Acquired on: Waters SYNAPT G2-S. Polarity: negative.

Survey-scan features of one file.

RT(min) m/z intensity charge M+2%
11.35 810.673 2.0e2 - -
11.35 838.689 1.9e2 - -
11.35 233.155 1.7e2 - -
11.40 321.210 5.3e2 - -
11.40 610.816 4.8e2 - -
11.40 364.861 3.9e2 - -
11.40 317.950 3.7e2 - -
11.40 236.960 3.5e2 - -
11.40 239.067 3.4e2 - -
11.40 832.740 2.4e2 - -
11.40 576.770 2.2e2 - -
11.40 754.728 1.8e2 - -
11.46 600.779 3.6e2 - -
11.46 246.038 3.4e2 - -
11.46 628.782 2.9e2 - -
11.46 706.803 2.8e2 - -
11.46 670.769 2.0e2 - -
11.46 806.749 1.8e2 - -
11.54 145.925 5.5e2 - -
11.60 402.908 5.1e2 - -
11.60 558.804 4.5e2 - -
11.60 584.787 2.4e2 - -
11.60 825.805 2.2e2 - -
11.60 820.726 2.1e2 - -
11.60 256.903 1.8e2 - -
11.60 810.757 1.7e2 - -
11.68 604.877 3.9e2 - -
11.68 836.697 3.1e2 - -
11.68 622.845 3.0e2 - -
11.68 538.880 2.7e2 - -
11.68 752.735 2.3e2 - -
11.68 822.702 2.1e2 - -
11.68 120.057 1.2e2 - -
11.73 381.231 1.0e3 1 -
11.73 389.161 4.7e2 - -
11.73 678.796 4.6e2 - -
11.73 187.007 4.1e2 - -
11.73 213.037 3.3e2 - -
11.73 340.199 2.1e2 - -
11.73 766.764 1.8e2 - -
11.73 825.734 1.5e2 - -
11.81 584.807 7.4e2 - -
11.81 848.715 4.4e2 - -
11.81 774.787 4.2e2 - -
11.81 790.768 3.8e2 - -
11.81 333.924 2.9e2 - -
11.81 836.675 2.4e2 - -
11.81 779.740 2.2e2 - -
11.81 225.955 2.0e2 - -
11.81 360.973 1.9e2 - -
11.87 689.834 2.1e2 - -
11.87 151.012 1.9e2 - -
11.87 569.832 1.7e2 - -
11.93 170.944 6.6e2 - -
11.93 626.784 5.2e2 - -
11.93 297.151 3.1e2 - -
11.93 686.738 2.1e2 - -
12.01 196.946 7.3e2 - -
12.01 574.775 3.0e2 - -
12.01 266.932 2.8e2 - -
12.01 142.996 2.1e2 - -
12.01 658.737 1.7e2 - -
12.01 277.068 1.4e2 - -
12.01 136.862 1.2e2 - -
12.06 350.894 3.7e2 - -
12.06 820.694 2.3e2 - -
12.06 118.930 2.0e2 - -
12.06 618.752 1.9e2 - -
12.06 114.990 1.3e2 - -
12.14 746.779 2.8e2 - -
12.14 605.874 1.7e2 - -
12.14 318.951 1.4e2 - -
12.20 322.892 9.6e2 - -
12.20 836.683 2.7e2 - -
12.20 838.691 2.6e2 - -
12.28 280.898 4.9e2 - -
12.28 516.808 4.6e2 - -
12.28 690.835 3.3e2 - -
12.28 297.154 2.4e2 - -
12.28 721.783 2.3e2 - -
12.28 538.882 2.0e2 - -
12.28 684.742 2.0e2 - -
12.28 796.748 2.0e2 - -
12.34 237.944 5.9e2 - -
12.34 794.709 4.5e2 - -
12.34 448.822 3.1e2 - -
12.34 220.954 3.0e2 - -
12.34 644.762 2.5e2 - -
12.34 782.737 2.4e2 - -
12.34 237.036 2.2e2 - -
12.34 637.826 2.0e2 - -
12.39 696.771 3.6e2 - -
12.39 187.097 3.5e2 - -
12.39 167.032 2.1e2 - -
12.39 814.681 1.8e2 - -
12.47 706.809 5.1e2 - -
12.47 820.723 4.0e2 - -
12.47 554.856 3.6e2 - -
12.47 196.024 3.5e2 - -
12.47 138.020 3.5e2 - -
12.47 712.750 2.3e2 - -
12.47 340.864 2.3e2 - -
12.47 847.723 2.3e2 - -
12.47 197.992 2.2e2 - -
12.47 492.812 2.0e2 - -
12.47 838.678 1.8e2 - -
12.47 506.786 1.6e2 - -
12.53 814.778 4.4e2 - -
12.53 209.079 3.7e2 - -
12.53 705.802 2.5e2 - -
12.53 353.198 2.2e2 - -
12.53 228.902 2.1e2 - -
12.53 845.729 1.2e2 - -
12.61 342.872 2.3e2 - -
12.61 185.007 1.8e2 - -
12.67 279.162 1.3e3 - -
12.67 338.865 3.7e2 - -
12.67 773.788 2.4e2 - -
12.67 265.950 2.2e2 - -
12.67 258.914 1.7e2 - -
12.75 102.957 1.4e3 - -
12.75 183.012 5.0e2 - -
12.75 752.719 4.7e2 - -
12.75 491.358 4.2e2 - -
12.75 502.838 3.6e2 - -
12.75 121.030 3.3e2 - -
12.75 244.973 3.2e2 - -
12.75 144.045 2.2e2 - -
12.75 296.887 2.0e2 - -
12.80 379.155 1.2e3 - -
12.80 254.905 5.8e2 - -
12.80 157.012 5.1e2 - -
12.80 780.725 4.8e2 - -
12.80 408.851 3.2e2 - -
12.80 728.717 3.0e2 - -
12.80 810.747 1.3e2 - -
12.86 422.826 2.0e2 - -
12.86 190.928 1.9e2 - -
12.86 228.884 1.2e2 - -
12.94 136.892 1.3e3 - -
12.94 425.256 5.4e2 - -
12.94 830.757 4.6e2 - -
12.94 307.193 2.8e2 - -
12.94 324.888 2.7e2 - -
12.94 250.143 2.1e2 - -
12.94 518.811 2.0e2 - -
13.00 822.719 3.5e2 - -
13.00 256.901 2.0e2 - -
13.00 311.199 2.0e2 - -
13.00 426.835 1.7e2 - -
13.08 321.209 1.4e3 - -
13.08 292.986 3.8e2 - -
13.08 132.900 2.9e2 - -
13.08 128.035 2.0e2 - -
13.13 409.310 2.2e2 - -
13.21 351.220 1.1e3 - -
13.21 764.759 7.3e2 - -
13.21 612.812 4.5e2 - -
13.21 532.787 3.6e2 - -
13.21 684.730 3.2e2 - -
13.21 333.937 2.8e2 - -
13.27 762.761 1.5e3 - -
13.27 820.711 1.3e3 - -
13.27 584.801 1.3e3 - -
13.27 280.907 1.2e3 - -
13.27 196.947 1.1e3 - -
13.27 842.774 1.1e3 - -
13.27 610.813 1.1e3 - -
13.27 806.737 9.7e2 - -
13.27 746.788 8.6e2 - -
13.27 128.960 8.5e2 - -
13.27 841.779 7.3e2 - -
13.27 848.722 7.0e2 - -
13.27 570.830 6.5e2 - -
13.27 712.742 6.4e2 - -
13.27 848.765 5.6e2 - -
13.27 752.726 5.5e2 - -
13.27 586.801 5.1e2 - -
13.27 350.893 5.1e2 - -
13.27 780.733 5.0e2 - -
13.27 476.836 4.9e2 - -
13.27 726.722 4.9e2 - -
13.27 442.890 4.6e2 - -
13.27 796.750 4.4e2 - -
13.27 392.875 3.6e2 - -
13.27 510.877 3.3e2 - -
13.27 434.853 3.2e2 - -
13.27 818.740 2.3e2 - -
13.33 706.803 1.1e3 - -
13.33 694.774 1.0e3 - -
13.33 458.865 1.0e3 - -
13.33 374.905 9.6e2 - -
13.33 542.827 9.0e2 - -
13.33 594.840 8.3e2 - -
13.33 474.839 7.5e2 - -
13.33 628.782 6.7e2 - -
13.33 642.760 6.3e2 - -
13.41 146.923 1.3e3 - -
13.41 102.934 1.1e3 - -
13.41 129.976 8.0e2 - -
13.47 325.183 1.7e3 - -
13.47 194.905 1.2e3 - -
13.47 333.894 1.1e3 - -
13.47 136.863 6.2e2 - -
13.47 136.910 3.6e2 - -
13.47 166.911 2.9e2 - -
13.47 447.812 2.3e2 - -
13.55 245.066 1.8e3 2 -
13.55 221.842 1.5e3 - -
13.55 114.934 9.0e2 - -
13.55 279.614 8.9e2 - -
13.55 184.877 8.5e2 - -
13.55 239.086 4.9e2 - -
13.61 246.074 1.4e3 - -
13.61 168.989 9.1e2 - -
13.61 215.868 8.6e2 1 -
13.61 232.060 6.3e2 - -
13.61 410.809 5.5e2 - -
13.61 486.786 4.7e2 - -
13.61 437.813 4.0e2 - -
13.69 307.855 1.8e3 1 -
13.69 350.857 1.7e3 - -
13.69 289.885 1.5e3 - -
13.69 225.897 1.3e3 - -
13.69 207.931 1.2e3 - -
13.69 218.868 1.2e3 - -
13.69 482.808 1.1e3 - -
13.69 365.883 9.4e2 - -
13.69 463.765 8.3e2 - -
13.69 342.824 7.9e2 - -
13.69 469.781 7.3e2 - -
13.69 162.934 6.4e2 - -
13.69 149.994 6.2e2 - -
13.69 227.894 6.2e2 - -
13.69 291.883 5.8e2 - -
13.69 418.845 5.6e2 - -
13.69 152.923 5.4e2 - -
13.69 323.854 5.3e2 - -
13.69 354.833 4.6e2 - -
13.69 211.908 4.4e2 - -
13.69 340.834 3.9e2 - -
13.69 498.781 3.8e2 - -
13.69 634.753 3.7e2 - -
13.69 416.846 3.6e2 - -
13.69 264.873 3.4e2 - -
13.69 426.794 3.1e2 - -
13.69 221.875 2.8e2 - -
13.69 190.873 2.7e2 - -
13.69 188.932 2.4e2 - -
13.69 133.906 2.2e2 - -
13.69 456.792 1.7e2 - -
13.74 424.816 1.7e3 1 -
13.74 143.935 1.7e3 - -
13.74 149.908 1.3e3 - -
13.74 102.949 1.2e3 - -
13.74 217.862 1.1e3 - -
13.74 294.829 1.1e3 - -
13.74 233.930 8.7e2 - -
13.74 243.879 8.2e2 - -
13.74 395.780 7.8e2 - -
13.74 163.941 7.5e2 - -
13.74 537.766 6.6e2 - -
13.74 605.754 6.4e2 - -
13.74 237.907 6.3e2 - -
13.74 117.936 5.5e2 - -
13.74 436.813 4.9e2 - -
13.74 137.899 4.8e2 - -
13.74 459.830 4.7e2 - -
13.74 556.815 4.4e2 - -
13.74 618.783 4.4e2 - -
13.74 418.840 4.2e2 - -
13.74 193.918 3.6e2 - -
13.74 279.856 3.3e2 - -
13.74 359.868 3.2e2 - -
13.74 504.801 3.1e2 - -
13.74 392.777 2.8e2 - -
13.74 205.933 2.7e2 - -
13.74 427.857 2.6e2 - -
13.74 413.833 2.6e2 - -
13.74 592.735 2.1e2 - -
13.74 358.813 1.8e2 - -
13.80 488.827 9.7e2 1 -
13.80 660.707 3.8e2 - -
13.80 439.886 3.5e2 - -
13.80 197.902 2.9e2 - -
13.80 346.839 2.9e2 - -
13.80 452.811 2.6e2 - -
13.80 495.740 2.4e2 - -
13.88 206.972 9.1e2 - -
13.88 492.803 7.2e2 - -
13.88 162.983 2.0e2 - -
13.88 673.737 1.7e2 - -
13.94 397.858 7.0e2 - -
13.94 285.908 3.9e2 - -
13.94 271.873 3.2e2 - -
13.94 422.819 3.1e2 - -
13.94 307.889 2.9e2 - -
13.94 387.830 9.4e1 - -
14.07 241.907 4.3e2 - -
14.07 391.838 3.3e2 - -
14.07 273.862 2.8e2 - -
14.15 381.833 3.0e2 - -
14.15 197.892 2.0e2 - -
14.15 267.898 1.7e2 - -
14.21 309.869 2.0e2 - -
14.26 180.912 3.1e2 - -
14.26 459.836 3.0e2 - -
14.26 245.859 2.6e2 - -
14.26 178.978 2.2e2 - -
14.26 291.864 1.3e2 - -
14.40 443.859 2.5e2 - -
14.40 306.918 1.7e2 - -
14.40 143.899 1.5e2 - -
14.40 331.861 1.3e2 - -
14.53 241.892 3.0e2 - -
14.53 261.848 1.5e2 - -
14.53 188.933 1.0e2 - -
14.61 520.906 1.3e2 - -
14.67 339.866 3.2e2 - -
14.67 574.758 1.2e2 - -
